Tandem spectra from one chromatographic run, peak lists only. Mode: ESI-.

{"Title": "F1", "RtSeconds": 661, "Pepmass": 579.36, "mz": [282.99,533.35,534.36], "RelativeIntensity": [41,100,40]}

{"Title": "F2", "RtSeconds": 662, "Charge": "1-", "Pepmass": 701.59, "mz": [126.90,312.29,313.30,428.74,496.28,641.57,642.54,642.58,643.58], "RelativeIntensity": [4,22,5,3,4,100,5,51,15]}

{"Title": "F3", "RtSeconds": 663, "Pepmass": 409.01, "mz": [389.26,390.26,391.25], "RelativeIntensity": [100,81,42]}

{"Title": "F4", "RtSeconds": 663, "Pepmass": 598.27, "mz": [239.08,533.35,534.36,535.35,536.36,578.28], "RelativeIntensity": [4,100,55,12,6,4]}

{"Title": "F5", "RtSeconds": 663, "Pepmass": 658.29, "mz": [578.26,578.27,593.32,598.27,611.33], "RelativeIntensity": [47,56,68,43,100]}

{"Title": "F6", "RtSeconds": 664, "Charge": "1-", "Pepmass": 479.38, "mz": [384.34], "RelativeIntensity": [100]}

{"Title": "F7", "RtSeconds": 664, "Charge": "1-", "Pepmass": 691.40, "mz": [172.84,216.83,218.83,341.18,643.57,644.57,691.40], "RelativeIntensity": [8,9,5,5,9,5,100]}

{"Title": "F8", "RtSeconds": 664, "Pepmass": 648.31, "mz": [100.00], "RelativeIntensity": [100]}

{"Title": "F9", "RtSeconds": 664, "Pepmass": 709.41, "mz": [126.91,262.82,664.62,677.38,678.38,679.39,679.41,709.41], "RelativeIntensity": [6,4,4,100,26,5,5,14]}

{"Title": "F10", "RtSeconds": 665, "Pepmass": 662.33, "mz": [126.91,363.19,531.37,532.37,601.45,602.45,617.48,618.46,618.48], "RelativeIntensity": [14,34,49,21,50,18,100,12,32]}

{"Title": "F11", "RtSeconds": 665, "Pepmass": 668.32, "mz": [126.91,311.00,311.30,312.30,533.36,611.33], "RelativeIntensity": [100,56,74,93,66,89]}

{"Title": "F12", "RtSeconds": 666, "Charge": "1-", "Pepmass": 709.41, "mz": [124.92,126.90,676.99,677.38,678.35,678.39,679.39,709.41], "RelativeIntensity": [4,10,4,100,4,40,8,8]}

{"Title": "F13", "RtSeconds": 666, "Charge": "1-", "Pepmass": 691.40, "mz": [113.04,170.84,216.83,284.26,643.58,644.55,691.40], "RelativeIntensity": [6,11,7,7,10,7,100]}

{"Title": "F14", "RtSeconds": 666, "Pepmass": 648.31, "mz": [100.00,126.90,318.01,611.31,611.33], "RelativeIntensity": [100,70,77,70,68]}

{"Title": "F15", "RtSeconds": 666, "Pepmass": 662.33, "mz": [126.90,214.84,312.29,363.19,531.37,601.42,601.45,602.46,617.48,618.49], "RelativeIntensity": [30,13,20,57,51,11,29,16,100,40]}

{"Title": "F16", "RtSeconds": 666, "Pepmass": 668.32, "mz": [126.90,218.83], "RelativeIntensity": [34,100]}

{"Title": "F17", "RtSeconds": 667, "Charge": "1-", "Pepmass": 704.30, "mz": [256.27,300.25,312.29,313.30,409.00,578.26,641.58,642.58,643.55,643.57,644.57], "RelativeIntensity": [9,8,100,34,7,11,18,86,15,39,29]}

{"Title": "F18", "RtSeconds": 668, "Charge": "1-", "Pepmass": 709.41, "mz": [126.91,200.83,409.36,677.38,678.38,679.39], "RelativeIntensity": [31,7,7,100,40,18]}

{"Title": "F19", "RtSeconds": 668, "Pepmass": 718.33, "mz": [312.29,313.30], "RelativeIntensity": [100,16]}

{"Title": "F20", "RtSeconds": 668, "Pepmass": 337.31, "mz": [337.31], "RelativeIntensity": [100]}

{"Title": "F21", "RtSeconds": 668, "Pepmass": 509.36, "mz": [363.19], "RelativeIntensity": [100]}

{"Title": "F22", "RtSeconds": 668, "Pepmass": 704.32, "mz": [126.91,256.27,300.25,310.28,312.29,313.30,328.29,641.58,642.58,643.58,644.58,702.55], "RelativeIntensity": [25,11,8,9,55,16,7,13,100,47,19,10]}

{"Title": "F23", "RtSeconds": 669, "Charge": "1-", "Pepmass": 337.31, "mz": [337.31], "RelativeIntensity": [100]}

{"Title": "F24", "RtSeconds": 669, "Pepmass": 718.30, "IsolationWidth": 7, "mz": [312.29,313.30,314.30,423.03,718.32,719.32], "RelativeIntensity": [100,23,3,6,12,4]}

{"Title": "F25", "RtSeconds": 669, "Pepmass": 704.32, "mz": [126.91,194.04,228.83,256.26,312.29,313.29,641.57,642.58,643.57,644.58], "RelativeIntensity": [9,9,8,19,100,15,17,96,47,11]}

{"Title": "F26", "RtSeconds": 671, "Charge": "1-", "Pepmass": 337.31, "mz": [337.31], "RelativeIntensity": [100]}

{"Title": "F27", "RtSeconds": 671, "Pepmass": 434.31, "mz": [337.31,338.31], "RelativeIntensity": [100,20]}

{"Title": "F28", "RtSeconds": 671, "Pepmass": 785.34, "mz": [126.90,291.08,311.29,531.37,532.37,634.40,635.40,673.38,691.37,691.40,753.32,769.64,770.63,783.50,785.34,785.68], "RelativeIntensity": [34,18,21,36,12,14,18,13,18,24,12,13,13,11,77,100]}

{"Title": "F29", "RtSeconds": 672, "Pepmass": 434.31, "mz": [139.02,312.29,337.31,338.32], "RelativeIntensity": [71,72,100,48]}

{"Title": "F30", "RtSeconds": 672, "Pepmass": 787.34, "mz": [116.93,126.90,144.11,311.30,531.37,532.37,533.37,619.37,619.38,691.40,753.29,785.34,785.67,787.34], "RelativeIntensity": [15,43,17,24,34,16,14,23,28,27,19,52,100,38]}

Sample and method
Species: Asparagopsis taxiformis
MS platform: Bruker timsTOF
Preparation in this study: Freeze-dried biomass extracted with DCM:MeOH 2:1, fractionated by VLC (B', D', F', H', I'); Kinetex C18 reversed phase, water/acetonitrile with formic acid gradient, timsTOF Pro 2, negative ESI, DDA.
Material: gametophyte thalli
Sampling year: 2023
Time: Spring
Sample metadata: fractiontype: F'; sample source: sample
Study: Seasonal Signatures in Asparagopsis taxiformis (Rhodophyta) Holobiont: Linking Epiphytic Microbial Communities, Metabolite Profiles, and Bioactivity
